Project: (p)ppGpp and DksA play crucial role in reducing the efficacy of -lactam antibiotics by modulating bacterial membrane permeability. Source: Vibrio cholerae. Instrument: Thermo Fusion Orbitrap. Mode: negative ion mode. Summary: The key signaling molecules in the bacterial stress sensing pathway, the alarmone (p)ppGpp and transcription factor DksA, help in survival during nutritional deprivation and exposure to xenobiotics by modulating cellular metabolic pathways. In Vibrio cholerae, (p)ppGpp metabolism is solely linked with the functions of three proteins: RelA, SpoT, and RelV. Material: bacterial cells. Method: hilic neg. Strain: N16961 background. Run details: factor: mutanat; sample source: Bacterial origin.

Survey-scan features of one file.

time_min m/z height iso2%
5.28 157.9081 1.6e4 -
5.28 244.7875 1.5e4 -
5.28 394.6500 1.4e4 -
5.28 473.2182 1.4e4 -
5.28 303.0504 1.4e4 -
5.28 258.1460 1.4e4 -
5.28 300.7491 1.4e4 -
5.28 704.3573 1.3e4 -
5.28 157.0141 1.3e4 -
5.28 166.8605 1.3e4 -
5.28 296.7293 1.3e4 -
5.28 478.5650 1.3e4 -
5.28 133.0141 1.2e4 -
5.28 170.8332 1.2e4 -
5.28 614.4509 1.2e4 -
5.28 168.9141 1.2e4 -
5.28 175.0247 1.1e4 -
5.28 338.6890 1.1e4 -
5.28 156.0432 1.1e4 -
5.28 560.4866 1.1e4 -
5.28 97.0657 1.1e4 -
5.28 128.9990 1.0e4 -
5.28 410.2219 1.0e4 -
5.28 202.0722 1.0e4 -
5.28 544.5129 1.0e4 -
5.28 628.4276 9.6e3 -
5.28 191.0560 9.2e3 -
5.28 524.5446 9.0e3 -
5.28 402.1175 8.8e3 -
5.28 674.4069 8.7e3 -
5.28 170.0238 8.7e3 -
5.28 195.0510 8.6e3 -
5.28 218.8023 8.6e3 -
5.28 634.4194 8.6e3 -
5.28 419.0966 8.4e3 -
5.28 173.0042 8.1e3 -
5.28 204.9574 8.1e3 -
5.28 513.1496 8.0e3 -
5.28 412.6216 7.7e3 -
5.28 115.9205 7.4e3 -
5.28 135.0504 7.2e3 -
5.28 229.0485 7.2e3 -
5.28 526.5414 7.0e3 -
5.28 80.9747 7.0e3 -
5.28 374.6816 6.9e3 -
5.28 160.0614 6.5e3 -
5.28 448.6144 6.3e3 -
5.28 189.8613 6.1e3 -
5.28 124.0402 6.0e3 -
5.28 552.4981 5.3e3 -
5.28 974.1324 4.7e3 -
5.31 318.7202 4.1e4 -
5.31 158.8466 3.5e4 -
5.31 201.8020 3.3e4 -
5.31 119.9468 2.3e4 -
5.31 464.5878 2.3e4 -
5.31 160.8435 2.2e4 -
5.31 172.8424 1.5e4 -
5.31 632.4221 1.4e4 -
5.31 706.3546 1.3e4 -
5.31 616.4480 1.2e4 -
5.31 167.0210 1.2e4 -
5.31 692.3779 1.2e4 -
5.31 168.8575 1.1e4 -
5.31 986.1116 9.5e3 -
5.31 672.4099 8.7e3 -
5.31 708.3518 8.7e3 -
5.31 302.7462 8.6e3 -
5.31 462.5909 8.6e3 -
5.31 686.3866 8.5e3 -
5.31 121.9439 8.0e3 -
5.31 170.9111 7.9e3 -
5.31 211.0014 7.6e3 -
5.31 522.5483 7.3e3 -
5.31 670.4133 6.4e3 -
5.31 156.8657 6.4e3 -
5.31 156.0665 5.7e3 -
5.31 258.8192 5.5e3 -
5.31 187.0611 4.9e3 -
5.34 155.8655 4.0e4 -
5.34 259.8163 2.9e4 -
5.34 358.1986 2.8e4 -
5.34 232.9755 2.5e4 -
5.34 688.3835 1.6e4 -
5.34 193.8156 1.5e4 -
5.34 990.1061 9.4e3 -
5.34 106.0409 9.4e3 -
5.34 154.8686 7.4e3 -
5.34 618.4454 7.0e3 -
5.34 970.1377 6.8e3 -
5.34 762.3163 6.4e3 -
5.34 188.9717 6.2e3 -
5.34 984.1140 5.5e3 -
5.34 253.8270 5.4e3 -
5.34 299.8664 5.3e3 -
5.37 143.9155 9.2e3 -
5.37 182.0750 7.5e3 -
5.37 240.7983 6.6e3 -
5.37 221.8524 5.7e3 -
5.37 218.9598 4.9e3 -
